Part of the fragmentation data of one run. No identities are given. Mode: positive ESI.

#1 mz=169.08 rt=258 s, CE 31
107.21(3.5%)
109.11(3.3%)
123.21(8.3%)
137.01(30.2%)
140.11(2.2%)
141.17(18.5%)
150.11(97.3%)
151.08(100.0%)
152.06(2.4%)

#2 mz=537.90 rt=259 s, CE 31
199.21(2.5%)
207.57(2.0%)
221.12(3.1%)
229.65(4.5%)
243.07(2.8%)
251.61(5.2%)
273.57(4.1%)
276.48(2.1%)
291.18(4.3%)
295.44(3.6%)
305.86(5.0%)
314.72(2.6%)
317.40(2.6%)
320.59(5.2%)
329.43(2.2%)
335.13(5.3%)
344.01(3.5%)
349.72(5.1%)
364.59(2.7%)
379.15(3.2%)
496.96(3.6%)
502.65(4.8%)
517.35(5.6%)
520.22(3.0%)
526.38(100.0%)

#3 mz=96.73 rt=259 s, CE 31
55.10(39.3%)
67.19(3.2%)
68.19(10.4%)
69.13(63.5%)
79.15(100.0%)

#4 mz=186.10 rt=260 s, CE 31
83.13(3.0%)
85.16(2.8%)
107.22(2.5%)
110.11(86.9%)
111.19(10.7%)
113.23(2.7%)
123.08(24.1%)
125.23(5.1%)
126.15(11.5%)
138.10(5.5%)
139.12(19.4%)
140.06(12.9%)
141.04(5.7%)
142.11(3.7%)
143.07(7.4%)
149.11(6.9%)
150.19(3.7%)
151.13(15.6%)
153.08(14.5%)
154.01(16.7%)
155.12(3.4%)
157.03(21.3%)
158.16(8.8%)
159.09(2.8%)
167.07(100.0%)
168.27(88.9%)
169.03(94.0%)
170.08(15.3%)

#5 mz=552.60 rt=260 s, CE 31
199.18(2.2%)
221.14(4.9%)
229.71(4.0%)
243.20(2.9%)
251.52(4.7%)
265.14(2.6%)
270.82(3.2%)
273.62(7.2%)
285.58(3.4%)
291.23(4.6%)
295.44(3.8%)
300.33(3.5%)
306.00(4.4%)
314.71(3.3%)
317.55(2.8%)
320.40(5.3%)
329.45(2.1%)
335.28(4.6%)
344.21(2.1%)
349.82(5.0%)
364.60(5.3%)
379.02(2.5%)
393.64(2.1%)
517.50(5.0%)
526.38(3.7%)
532.11(5.2%)
534.74(2.6%)
541.02(100.0%)

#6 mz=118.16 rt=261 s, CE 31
72.08(100.0%)

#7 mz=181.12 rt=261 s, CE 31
132.34(4.2%)
133.16(60.5%)
134.15(100.0%)
135.13(28.4%)
148.97(31.1%)
152.08(2.1%)
161.15(2.1%)
162.08(5.8%)
163.13(14.8%)
164.12(2.2%)

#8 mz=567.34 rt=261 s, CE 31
199.13(3.4%)
207.54(2.5%)
221.06(5.4%)
229.66(7.3%)
243.18(5.0%)
251.49(8.7%)
265.17(4.2%)
273.59(5.7%)
276.44(3.9%)
291.18(4.6%)
295.62(6.0%)
300.32(3.3%)
305.92(7.2%)
314.86(2.5%)
317.44(3.3%)
320.65(7.8%)
329.46(2.9%)
335.19(7.3%)
349.81(5.5%)
364.51(5.8%)
379.10(3.1%)
393.83(2.8%)
423.11(2.8%)
526.34(5.5%)
532.10(7.1%)
541.25(2.5%)
546.78(9.2%)
555.75(100.0%)

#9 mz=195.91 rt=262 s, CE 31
134.13(2.5%)
135.10(2.4%)
149.09(2.0%)
150.10(2.5%)
151.09(4.6%)
154.18(2.2%)
163.91(100.0%)
167.15(2.8%)
177.07(7.7%)
178.08(8.3%)
179.11(3.9%)

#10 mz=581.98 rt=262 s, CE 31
177.13(4.5%)
199.22(4.7%)
221.18(12.4%)
229.56(8.6%)
243.22(5.3%)
251.69(11.1%)
265.11(6.1%)
270.87(5.4%)
273.54(10.9%)
276.45(4.3%)
285.52(7.0%)
291.14(8.0%)
295.49(8.1%)
300.13(4.9%)
305.83(12.1%)
314.85(6.2%)
317.76(7.0%)
320.51(14.2%)
335.13(9.3%)
339.64(4.7%)
349.79(11.4%)
364.45(7.1%)
437.83(4.5%)
546.78(13.4%)
555.69(6.6%)
561.40(10.0%)
564.14(6.4%)
570.37(100.0%)

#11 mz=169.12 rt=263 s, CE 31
107.10(4.2%)
109.12(3.7%)
123.22(9.5%)
125.14(2.1%)
137.04(34.2%)
140.11(2.1%)
141.15(20.3%)
150.12(87.7%)
151.12(100.0%)
152.10(8.2%)

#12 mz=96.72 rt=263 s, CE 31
55.13(41.8%)
67.29(3.5%)
69.15(76.5%)
79.09(100.0%)

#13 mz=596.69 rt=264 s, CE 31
199.10(5.8%)
221.19(14.9%)
229.71(12.4%)
243.09(10.3%)
251.63(12.0%)
265.16(7.1%)
270.91(5.3%)
273.55(13.7%)
276.69(6.0%)
285.63(6.6%)
291.13(7.7%)
295.52(12.5%)
300.21(9.1%)
305.82(13.5%)
317.53(12.5%)
320.56(13.2%)
335.17(13.9%)
339.54(6.0%)
349.79(10.1%)
361.67(4.3%)
364.59(8.3%)
379.15(5.9%)
496.55(5.4%)
555.46(7.6%)
561.40(12.1%)
570.12(5.0%)
576.16(16.1%)
585.11(100.0%)

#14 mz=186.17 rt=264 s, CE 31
85.04(2.4%)
95.18(2.0%)
110.05(52.2%)
111.06(6.3%)
123.10(18.6%)
125.10(3.1%)
126.07(5.8%)
131.19(2.5%)
138.17(3.7%)
139.20(11.9%)
140.17(6.6%)
141.05(5.3%)
142.09(2.1%)
143.11(7.2%)
144.17(3.0%)
145.12(3.2%)
149.14(8.6%)
151.15(11.5%)
153.06(9.6%)
154.03(7.8%)
155.13(3.9%)
157.13(11.9%)
158.14(6.3%)
159.05(4.0%)
167.06(60.5%)
168.27(36.4%)
169.02(100.0%)
170.09(6.7%)

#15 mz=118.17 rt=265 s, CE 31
72.13(100.0%)

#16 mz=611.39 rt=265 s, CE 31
177.16(6.2%)
199.19(6.7%)
221.14(16.4%)
229.72(13.7%)
243.23(9.0%)
251.55(15.3%)
265.11(9.8%)
270.84(6.8%)
273.58(15.7%)
291.25(12.9%)
295.47(11.1%)
300.08(5.5%)
305.79(15.5%)
317.44(6.2%)
320.53(13.5%)
335.19(16.0%)
349.86(12.5%)
361.55(5.5%)
364.48(11.3%)
379.12(11.0%)
393.93(6.4%)
555.51(5.4%)
569.93(7.2%)
576.26(18.3%)
584.95(7.8%)
590.81(19.0%)
593.17(5.6%)
599.75(100.0%)

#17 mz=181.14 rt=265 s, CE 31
132.18(2.8%)
133.17(58.0%)
134.13(100.0%)
135.14(26.2%)
148.97(35.8%)
152.16(2.2%)
160.99(2.4%)
162.06(5.1%)
163.09(10.3%)
164.15(3.0%)

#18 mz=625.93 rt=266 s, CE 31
199.10(10.2%)
207.61(7.2%)
221.10(30.5%)
229.53(17.2%)
243.07(15.4%)
251.57(21.3%)
265.09(12.0%)
270.77(12.6%)
273.57(23.0%)
285.33(9.5%)
291.14(18.4%)
295.66(22.1%)
300.11(16.5%)
305.91(17.8%)
309.15(8.1%)
314.82(12.1%)
317.43(13.3%)
320.43(17.4%)
335.28(17.0%)
339.48(8.6%)
349.56(12.0%)
353.19(7.8%)
364.27(12.7%)
393.78(12.5%)
590.68(25.9%)
605.33(25.9%)
613.72(11.7%)
614.38(100.0%)

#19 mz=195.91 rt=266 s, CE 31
151.02(4.4%)
154.08(2.9%)
163.90(100.0%)
167.14(3.0%)
168.12(2.5%)
177.08(6.6%)
178.08(7.1%)
179.13(3.3%)

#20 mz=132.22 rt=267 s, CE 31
86.16(100.0%)

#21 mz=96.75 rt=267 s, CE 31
55.12(91.6%)
67.24(6.1%)
69.10(100.0%)
79.14(76.6%)
81.31(2.9%)

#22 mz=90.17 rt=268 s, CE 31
58.12(5.3%)
59.01(3.0%)
61.12(11.3%)
62.05(47.0%)
72.06(100.0%)
73.12(6.5%)

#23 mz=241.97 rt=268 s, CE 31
225.10(100.0%)

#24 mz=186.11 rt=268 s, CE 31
95.16(4.7%)
109.30(8.0%)
110.10(69.8%)
111.16(8.3%)
123.14(23.6%)
125.12(4.7%)
126.11(6.7%)
127.16(2.9%)
129.09(3.1%)
138.14(5.3%)
139.19(19.0%)
140.10(10.5%)
141.06(5.9%)
142.99(8.4%)
144.14(3.2%)
149.10(9.2%)
150.29(4.4%)
151.17(11.2%)
153.05(15.5%)
154.06(30.5%)
155.08(3.0%)
156.97(22.4%)
158.10(11.5%)
159.17(3.4%)
167.08(100.0%)
168.28(61.5%)
169.04(77.5%)
170.09(12.7%)

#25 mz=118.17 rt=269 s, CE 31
72.12(100.0%)

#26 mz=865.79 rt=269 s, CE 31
542.30(9.8%)
543.29(2.0%)
579.15(4.3%)
665.30(2.6%)
707.22(13.1%)
708.21(2.6%)
716.45(2.0%)
754.14(14.7%)
777.88(2.0%)
784.13(5.9%)
791.83(5.7%)
797.90(9.6%)
815.38(3.8%)
820.26(2.0%)
821.86(100.0%)
823.53(5.5%)
824.69(4.8%)

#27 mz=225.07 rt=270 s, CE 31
119.16(5.8%)
133.13(100.0%)
134.16(5.8%)
161.13(41.3%)
162.21(2.9%)
165.12(10.0%)
174.11(22.0%)
177.05(2.7%)
179.07(2.9%)
189.05(5.9%)
192.08(4.2%)
207.08(51.1%)
208.07(3.5%)

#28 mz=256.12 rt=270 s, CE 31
130.24(7.2%)
163.16(4.9%)
181.12(5.3%)
193.04(4.9%)
195.15(5.8%)
198.14(6.5%)
199.16(11.1%)
207.18(4.1%)
209.03(18.9%)
210.12(12.7%)
211.20(16.4%)
212.14(8.4%)
213.08(21.1%)
218.83(6.9%)
223.07(33.6%)
224.07(20.5%)
225.05(12.3%)
226.32(12.0%)
227.09(23.5%)
228.09(12.1%)
229.19(10.3%)
237.08(100.0%)
238.17(27.2%)
239.21(19.5%)
240.20(7.9%)
241.20(6.5%)
243.05(6.6%)
256.12(6.6%)

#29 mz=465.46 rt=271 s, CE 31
241.09(31.0%)
270.02(12.8%)
271.35(17.2%)
287.26(51.0%)
288.29(29.2%)
297.21(12.6%)
300.12(23.1%)
315.35(31.9%)
322.34(20.3%)
367.23(20.3%)
391.22(22.7%)
401.15(11.4%)
404.94(16.8%)
406.08(12.8%)
416.96(11.8%)
418.30(68.7%)
419.27(33.3%)
420.32(34.0%)
421.20(26.6%)
422.30(14.8%)
432.11(39.4%)
433.26(19.5%)
434.00(15.1%)
437.46(16.4%)
441.35(13.2%)
446.44(79.8%)
447.35(100.0%)
448.42(20.5%)

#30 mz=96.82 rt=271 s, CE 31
55.08(82.5%)
67.21(7.0%)
68.19(3.0%)
69.18(100.0%)
77.99(2.2%)
79.18(86.8%)
88.18(7.2%)

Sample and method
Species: Rattus norvegicus
Mass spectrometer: Thermo Q Exactive Orbitrap
Study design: Study of cerebral metabolite pools in rat brain after acute cocaine injection and after withdrawal following repeated cocaine, compared with controls.
This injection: method: positive mode, reversed phase C18-PFP; material: brain tissue; chromatography: Reversed phase; ACE Excel 2 C18-PFP (100 x 2.1mm, 2um)
Project: Cocaine administration and withdrawal
